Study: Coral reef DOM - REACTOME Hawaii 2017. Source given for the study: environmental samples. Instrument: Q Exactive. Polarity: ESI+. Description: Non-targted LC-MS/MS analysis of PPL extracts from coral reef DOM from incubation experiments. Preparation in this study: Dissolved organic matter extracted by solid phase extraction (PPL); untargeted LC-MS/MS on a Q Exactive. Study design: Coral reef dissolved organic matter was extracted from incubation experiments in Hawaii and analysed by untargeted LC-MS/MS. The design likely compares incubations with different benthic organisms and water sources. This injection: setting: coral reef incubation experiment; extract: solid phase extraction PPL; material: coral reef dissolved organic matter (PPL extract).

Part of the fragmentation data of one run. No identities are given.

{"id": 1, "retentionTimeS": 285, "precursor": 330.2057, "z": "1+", "mz": [84.081, 102.091, 107.049, 133.065, 135.080, 178.123, 196.133, 241.122, 267.138, 312.195, 330.206], "rel_int": [116, 310, 25, 6, 221, 8, 7, 6, 87, 7, 999]}

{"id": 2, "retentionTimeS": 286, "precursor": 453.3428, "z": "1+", "mz": [82.065, 83.086, 98.096, 100.076, 100.112, 110.060, 111.044, 112.076, 117.138, 126.091, 127.086, 128.070, 139.086, 140.070, 147.117, 182.154, 192.138, 209.165, 210.149, 216.149, 226.191, 227.175, 228.159, 308.268, 309.253, 326.280, 335.244, 336.228, 343.307, 407.195, 417.323, 435.333, 453.343], "rel_int": [7, 30, 5, 10, 348, 10, 25, 8, 9, 9, 21, 37, 42, 19, 8, 107, 12, 342, 293, 13, 120, 21, 27, 13, 6, 62, 18, 105, 10, 27, 18, 375, 999]}

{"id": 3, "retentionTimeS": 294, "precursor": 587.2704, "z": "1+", "mz": [83.049, 87.044, 97.064, 115.075, 117.091, 147.047, 169.083, 181.083, 227.125, 239.125, 257.135, 285.166, 297.166, 315.177, 333.187, 355.210, 373.220, 389.216, 391.230, 413.251, 431.261, 447.256, 447.347, 449.272, 453.175, 471.189, 471.293, 489.303, 505.300, 511.218, 529.226, 542.195, 569.261, 587.270], "rel_int": [33, 5, 7, 9, 9, 11, 6, 6, 13, 8, 5, 15, 13, 26, 15, 23, 83, 5, 27, 32, 223, 31, 5, 191, 16, 9, 15, 370, 7, 38, 14, 7, 22, 999]}

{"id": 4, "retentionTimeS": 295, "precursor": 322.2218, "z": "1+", "mz": [75.044, 83.049, 85.065, 87.044, 91.054, 95.049, 97.065, 99.044, 99.080, 101.060, 101.096, 111.044, 113.060, 115.075, 117.054, 129.055, 131.070, 133.086, 159.102, 169.086, 171.102, 187.097, 189.112, 247.154, 258.114, 290.137, 304.120, 304.155, 305.195], "rel_int": [214, 49, 15, 116, 13, 25, 79, 15, 32, 55, 23, 76, 156, 74, 12, 999, 195, 10, 15, 15, 29, 106, 303, 159, 14, 19, 19, 19, 636]}

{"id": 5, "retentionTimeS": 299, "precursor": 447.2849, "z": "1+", "mz": [81.070, 83.049, 84.081, 88.076, 99.080, 100.076, 102.091, 118.086, 135.080, 139.007, 157.122, 173.096, 191.107, 224.146, 330.206, 340.227, 342.206, 356.222, 368.223, 370.238, 372.217, 386.233, 429.273, 432.262, 447.286], "rel_int": [9, 5, 35, 8, 20, 20, 262, 17, 40, 10, 7, 32, 33, 15, 27, 231, 17, 40, 7, 13, 30, 527, 23, 33, 999]}

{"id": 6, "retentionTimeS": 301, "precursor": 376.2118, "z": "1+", "mz": [84.081, 102.091, 107.049, 133.065, 145.065, 181.086, 265.122, 358.201, 376.212], "rel_int": [109, 199, 160, 7, 115, 37, 5, 13, 999]}

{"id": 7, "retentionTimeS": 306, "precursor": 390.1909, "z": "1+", "mz": [84.081, 102.091, 107.049, 145.065, 195.065, 344.186, 372.180, 390.191], "rel_int": [110, 200, 119, 124, 101, 14, 12, 999]}

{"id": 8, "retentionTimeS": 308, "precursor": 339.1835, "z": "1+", "mz": [75.026, 79.054, 81.070, 87.026, 87.044, 89.005, 89.042, 91.021, 97.065, 99.080, 101.042, 103.021, 113.042, 113.059, 115.075, 117.054, 117.091, 129.037, 131.053, 145.032, 147.047, 149.063, 173.118, 175.133, 187.079, 189.094, 205.089, 247.133, 263.130, 265.146, 275.128, 293.138, 303.122, 321.133, 321.172, 339.185], "rel_int": [107, 28, 31, 81, 24, 24, 37, 170, 54, 58, 97, 56, 178, 31, 202, 59, 723, 218, 162, 71, 999, 25, 33, 245, 80, 32, 239, 24, 61, 69, 33, 28, 24, 32, 380, 43]}

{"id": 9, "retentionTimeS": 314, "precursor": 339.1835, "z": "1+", "mz": [75.026, 79.054, 85.011, 87.026, 89.006, 89.042, 91.021, 97.065, 99.026, 99.080, 101.042, 101.096, 103.021, 111.086, 113.042, 113.059, 115.075, 117.091, 129.037, 131.053, 145.032, 147.047, 149.063, 173.117, 175.133, 178.122, 187.079, 189.094, 205.089, 263.131, 265.146, 266.121, 275.127, 321.136, 321.172, 339.183], "rel_int": [87, 20, 13, 46, 23, 27, 109, 42, 19, 28, 48, 11, 37, 60, 114, 25, 98, 332, 100, 109, 117, 999, 12, 23, 83, 24, 93, 16, 244, 60, 34, 12, 10, 11, 218, 27]}

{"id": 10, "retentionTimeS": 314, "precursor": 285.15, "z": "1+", "mz": [75.044, 78.995, 90.995, 93.010, 97.065, 99.080, 101.096, 109.005, 111.021, 113.060, 115.075, 117.091, 135.057, 149.036, 151.052, 169.063, 175.133, 181.081, 209.094, 227.105], "rel_int": [33, 23, 38, 999, 12, 32, 12, 25, 84, 10, 39, 482, 16, 15, 767, 34, 75, 11, 71, 15]}

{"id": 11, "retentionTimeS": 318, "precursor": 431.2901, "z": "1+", "mz": [84.081, 100.076, 102.091, 131.049, 145.065, 145.101, 147.080, 173.096, 196.133, 216.149, 218.154, 236.164, 368.222, 372.216, 386.232, 413.280, 431.290], "rel_int": [55, 28, 433, 19, 21, 8, 6, 67, 19, 8, 9, 537, 9, 8, 13, 15, 999]}

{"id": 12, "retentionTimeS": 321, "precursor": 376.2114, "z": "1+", "mz": [75.044, 84.081, 100.076, 102.091, 107.049, 121.065, 133.065, 133.086, 145.065, 147.080, 163.075, 181.086, 207.102, 208.133, 358.201, 376.212], "rel_int": [6, 73, 9, 317, 129, 10, 28, 7, 100, 9, 8, 47, 5, 86, 26, 999]}

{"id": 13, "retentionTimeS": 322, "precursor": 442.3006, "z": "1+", "mz": [75.044, 79.054, 81.070, 83.049, 85.028, 85.065, 87.044, 95.085, 97.065, 99.044, 101.060, 105.055, 109.065, 111.080, 113.060, 115.075, 117.091, 125.060, 127.075, 129.091, 133.086, 141.091, 143.107, 145.086, 157.086, 159.102, 187.133, 201.112, 215.128, 217.143, 235.154, 275.185, 293.195, 349.222, 367.233, 425.274], "rel_int": [66, 22, 154, 999, 28, 82, 175, 18, 35, 55, 113, 18, 58, 36, 51, 66, 21, 18, 417, 155, 43, 333, 22, 18, 22, 93, 17, 31, 35, 60, 31, 51, 24, 43, 38, 353]}

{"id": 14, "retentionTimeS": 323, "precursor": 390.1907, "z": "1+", "mz": [83.049, 84.081, 85.028, 88.039, 91.054, 93.010, 93.070, 95.049, 101.060, 102.091, 103.039, 105.070, 107.049, 109.065, 121.065, 131.049, 133.065, 135.080, 145.064, 147.065, 149.060, 151.052, 163.075, 181.086, 195.065, 196.133, 205.107, 209.080, 302.175, 328.190, 344.149, 344.186, 372.183, 390.190], "rel_int": [15, 88, 12, 25, 18, 19, 15, 8, 104, 214, 9, 61, 100, 11, 178, 9, 57, 22, 12, 16, 147, 17, 17, 12, 37, 12, 12, 27, 27, 18, 5, 33, 19, 999]}

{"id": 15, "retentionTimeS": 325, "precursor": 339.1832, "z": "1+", "mz": [75.026, 79.054, 81.070, 87.026, 87.044, 89.005, 89.042, 91.021, 97.065, 99.026, 99.080, 101.042, 103.021, 113.042, 113.059, 115.075, 117.091, 129.037, 131.052, 145.032, 147.047, 173.117, 175.133, 187.078, 189.093, 205.089, 229.122, 247.133, 263.130, 265.146, 275.128, 303.121, 303.159, 321.132, 321.172, 339.183], "rel_int": [128, 28, 16, 36, 14, 14, 34, 128, 50, 15, 29, 47, 64, 134, 22, 116, 216, 82, 99, 31, 999, 25, 59, 96, 18, 483, 16, 17, 60, 31, 20, 20, 14, 18, 159, 22]}

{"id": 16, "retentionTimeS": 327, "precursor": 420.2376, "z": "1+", "mz": [81.070, 83.049, 84.081, 87.044, 101.060, 102.091, 103.054, 104.983, 107.049, 127.075, 129.091, 135.080, 141.091, 159.101, 163.075, 173.096, 178.122, 181.086, 189.091, 191.106, 195.101, 207.102, 225.112, 279.137, 384.218, 402.227, 403.210, 420.238], "rel_int": [8, 57, 95, 8, 8, 287, 10, 8, 10, 15, 8, 143, 14, 6, 8, 98, 7, 9, 11, 11, 22, 34, 58, 5, 12, 314, 11, 999]}

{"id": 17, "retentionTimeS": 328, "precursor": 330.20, "mz": [93.009, 99.079, 101.095, 102.090, 115.074, 117.091, 149.035, 151.052, 156.101, 169.062, 175.133, 209.094, 209.135, 267.135, 285.146, 330.198], "rel_int": [419, 22, 12, 12, 36, 566, 21, 734, 24, 50, 142, 197, 29, 32, 999, 567]}

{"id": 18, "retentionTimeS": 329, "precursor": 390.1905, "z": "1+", "mz": [83.049, 84.081, 93.010, 101.060, 102.091, 107.049, 119.049, 121.065, 133.065, 145.065, 147.065, 151.052, 163.075, 195.065, 205.107, 208.133, 209.096, 221.099, 281.116, 313.143, 326.175, 344.186, 372.181, 390.191], "rel_int": [6, 67, 18, 53, 242, 73, 5, 7, 6, 106, 8, 20, 6, 82, 7, 40, 6, 7, 117, 8, 11, 59, 36, 999]}

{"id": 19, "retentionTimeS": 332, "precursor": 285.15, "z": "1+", "mz": [75.044, 90.995, 93.010, 97.065, 99.080, 101.096, 109.005, 111.021, 115.075, 117.091, 149.037, 151.052, 169.063, 175.133, 209.094, 267.137], "rel_int": [20, 40, 999, 15, 36, 20, 20, 18, 40, 414, 13, 541, 17, 37, 70, 10]}

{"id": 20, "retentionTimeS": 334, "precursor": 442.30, "mz": [75.044, 79.054, 81.070, 83.049, 85.028, 85.065, 87.044, 97.065, 99.044, 99.080, 101.060, 109.065, 111.080, 113.060, 115.075, 117.091, 125.059, 127.075, 129.091, 133.086, 141.091, 143.070, 145.086, 157.086, 159.102, 175.133, 215.128, 217.144, 233.120, 235.154, 291.180, 309.189, 349.222, 367.233, 407.260, 425.274], "rel_int": [68, 27, 190, 999, 39, 69, 200, 67, 82, 26, 188, 74, 37, 58, 211, 107, 27, 486, 156, 46, 258, 33, 37, 36, 103, 31, 32, 52, 24, 29, 26, 30, 39, 26, 29, 459]}

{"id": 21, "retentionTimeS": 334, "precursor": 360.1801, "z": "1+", "mz": [84.081, 102.091, 107.049, 145.065, 165.055, 178.123, 251.106, 271.095, 297.109, 342.171, 360.181], "rel_int": [136, 231, 47, 128, 194, 5, 5, 7, 7, 13, 999]}

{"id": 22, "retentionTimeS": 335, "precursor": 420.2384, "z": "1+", "mz": [83.049, 84.081, 102.091, 103.054, 107.049, 133.065, 135.080, 151.076, 163.075, 173.096, 181.086, 189.091, 191.107, 194.118, 195.102, 207.102, 225.112, 314.201, 332.213, 358.228, 374.223, 384.219, 388.213, 402.228, 420.236], "rel_int": [7, 66, 226, 24, 10, 7, 110, 9, 18, 74, 20, 6, 8, 31, 44, 27, 42, 7, 14, 5, 52, 8, 5, 247, 999]}

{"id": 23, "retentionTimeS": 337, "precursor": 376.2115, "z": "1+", "mz": [84.081, 102.091, 105.070, 107.049, 119.049, 121.065, 133.065, 135.080, 145.065, 147.080, 163.075, 181.086, 208.133, 316.181, 358.201, 376.211], "rel_int": [65, 338, 41, 18, 7, 19, 250, 11, 48, 5, 10, 6, 25, 6, 59, 999]}

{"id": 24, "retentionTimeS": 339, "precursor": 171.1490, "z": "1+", "mz": [83.086, 89.071, 171.149], "rel_int": [113, 739, 999]}

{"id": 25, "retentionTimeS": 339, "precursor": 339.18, "mz": [75.026, 83.049, 91.021, 97.065, 99.026, 99.080, 101.042, 102.091, 103.021, 113.042, 113.060, 115.075, 117.091, 129.037, 145.032, 145.101, 147.047, 165.058, 175.112, 175.133, 187.078, 205.089, 205.122, 215.107, 223.099, 247.133, 263.131, 275.128, 275.162, 293.138, 303.122, 303.160, 308.214, 321.133, 321.171, 339.183], "rel_int": [56, 12, 113, 22, 12, 20, 14, 15, 42, 12, 12, 48, 316, 25, 162, 10, 999, 112, 12, 44, 14, 179, 13, 12, 19, 14, 38, 15, 11, 14, 13, 13, 13, 17, 35, 40]}

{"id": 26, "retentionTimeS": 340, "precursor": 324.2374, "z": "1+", "mz": [75.044, 87.044, 91.039, 97.065, 99.080, 101.096, 113.060, 115.075, 117.091, 131.070, 133.086, 157.122, 173.117, 175.133, 191.128, 233.174, 249.170, 307.211], "rel_int": [265, 14, 19, 115, 63, 26, 57, 485, 317, 11, 276, 15, 104, 73, 97, 20, 37, 999]}

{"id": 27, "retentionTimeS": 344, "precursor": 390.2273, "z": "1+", "mz": [84.081, 88.076, 102.091, 107.049, 135.080, 145.065, 161.096, 173.096, 191.106, 195.102, 209.117, 221.096, 251.107, 313.142, 372.217, 390.227], "rel_int": [12, 172, 32, 18, 260, 5, 6, 132, 5, 14, 139, 7, 9, 20, 24, 999]}

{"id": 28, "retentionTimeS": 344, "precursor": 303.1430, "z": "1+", "mz": [99.044, 102.091, 111.008, 113.023, 129.018, 139.003, 147.029, 157.013, 175.024, 183.065, 185.081, 201.075, 203.091, 211.060, 216.149, 257.134, 285.133, 303.143], "rel_int": [11, 13, 32, 25, 999, 102, 58, 237, 15, 130, 495, 15, 93, 18, 21, 15, 55, 31]}

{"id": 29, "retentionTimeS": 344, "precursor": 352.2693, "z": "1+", "mz": [75.044, 83.049, 87.044, 91.039, 97.065, 99.080, 101.096, 113.060, 115.075, 117.091, 133.086, 157.122, 173.117, 175.133, 191.128, 233.175, 249.170, 307.211, 352.269], "rel_int": [138, 20, 11, 11, 47, 38, 25, 38, 186, 232, 172, 14, 62, 63, 69, 10, 28, 999, 11]}

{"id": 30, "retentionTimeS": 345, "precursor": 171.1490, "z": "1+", "mz": [83.086, 89.071, 111.044, 171.149], "rel_int": [122, 715, 12, 999]}

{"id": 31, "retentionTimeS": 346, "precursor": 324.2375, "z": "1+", "mz": [75.044, 87.044, 91.039, 97.065, 99.080, 101.096, 113.060, 115.075, 117.091, 131.070, 133.086, 145.086, 157.122, 173.117, 175.133, 191.128, 233.175, 249.170, 307.211], "rel_int": [190, 14, 14, 61, 44, 17, 37, 258, 251, 12, 192, 12, 18, 53, 56, 63, 10, 22, 999]}

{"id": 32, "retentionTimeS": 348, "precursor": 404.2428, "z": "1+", "mz": [84.081, 102.091, 107.049, 135.080, 173.096, 209.117, 386.232, 404.243], "rel_int": [101, 208, 14, 172, 116, 77, 8, 999]}

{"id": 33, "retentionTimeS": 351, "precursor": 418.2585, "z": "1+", "mz": [84.081, 102.091, 107.049, 135.080, 145.065, 173.096, 177.091, 191.107, 209.117, 223.096, 372.217, 400.212], "rel_int": [499, 999, 85, 747, 17, 542, 19, 32, 100, 745, 50, 37]}

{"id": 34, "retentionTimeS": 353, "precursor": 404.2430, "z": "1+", "mz": [84.081, 102.091, 107.049, 135.080, 145.065, 173.096, 209.117, 386.234, 404.244], "rel_int": [88, 188, 13, 146, 7, 100, 66, 7, 999]}

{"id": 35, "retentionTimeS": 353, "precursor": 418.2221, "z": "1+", "mz": [84.081, 102.091, 107.049, 135.080, 173.096, 223.096, 372.217, 400.212, 418.222], "rel_int": [89, 184, 10, 79, 102, 148, 11, 11, 999]}

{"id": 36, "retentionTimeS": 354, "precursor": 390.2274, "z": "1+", "mz": [84.081, 102.091, 165.070, 178.077, 179.085, 181.065, 193.101, 195.080, 197.096, 205.101, 207.081, 209.096, 221.096, 223.078, 223.112, 225.091, 233.096, 237.091, 249.091, 251.106, 253.122, 281.117, 283.132, 299.128, 313.143, 326.175, 358.201, 390.227], "rel_int": [11, 24, 10, 13, 10, 32, 38, 15, 10, 18, 24, 110, 105, 13, 85, 10, 25, 344, 125, 219, 60, 269, 38, 12, 26, 323, 999, 142]}

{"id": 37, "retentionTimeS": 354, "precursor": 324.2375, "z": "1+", "mz": [75.044, 87.044, 91.039, 97.065, 99.080, 101.096, 113.060, 115.075, 117.091, 131.070, 133.086, 145.086, 173.117, 175.133, 191.128, 249.170, 279.180, 307.211], "rel_int": [162, 15, 12, 85, 55, 33, 85, 376, 195, 12, 181, 54, 80, 38, 72, 29, 14, 999]}

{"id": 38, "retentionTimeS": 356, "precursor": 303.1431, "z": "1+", "mz": [111.008, 129.018, 139.003, 141.055, 147.029, 157.013, 175.024, 183.065, 185.081, 201.076, 203.091, 211.060, 213.076, 231.086, 257.138, 285.133], "rel_int": [36, 999, 250, 13, 57, 530, 18, 210, 398, 12, 29, 31, 78, 11, 92, 59]}

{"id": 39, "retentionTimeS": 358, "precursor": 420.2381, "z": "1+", "mz": [84.081, 88.076, 102.091, 107.049, 118.086, 135.080, 161.096, 173.096, 191.107, 209.117, 402.228, 420.239], "rel_int": [11, 23, 57, 21, 7, 287, 5, 22, 19, 142, 15, 999]}

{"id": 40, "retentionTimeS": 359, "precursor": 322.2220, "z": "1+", "mz": [75.044, 83.049, 85.065, 87.044, 95.049, 97.065, 99.044, 99.080, 101.060, 111.044, 113.060, 115.075, 129.055, 131.070, 159.102, 169.086, 171.102, 187.096, 189.112, 247.154, 305.195, 322.222], "rel_int": [178, 48, 13, 109, 18, 80, 21, 20, 60, 21, 127, 52, 999, 229, 17, 13, 57, 63, 457, 229, 407, 102]}
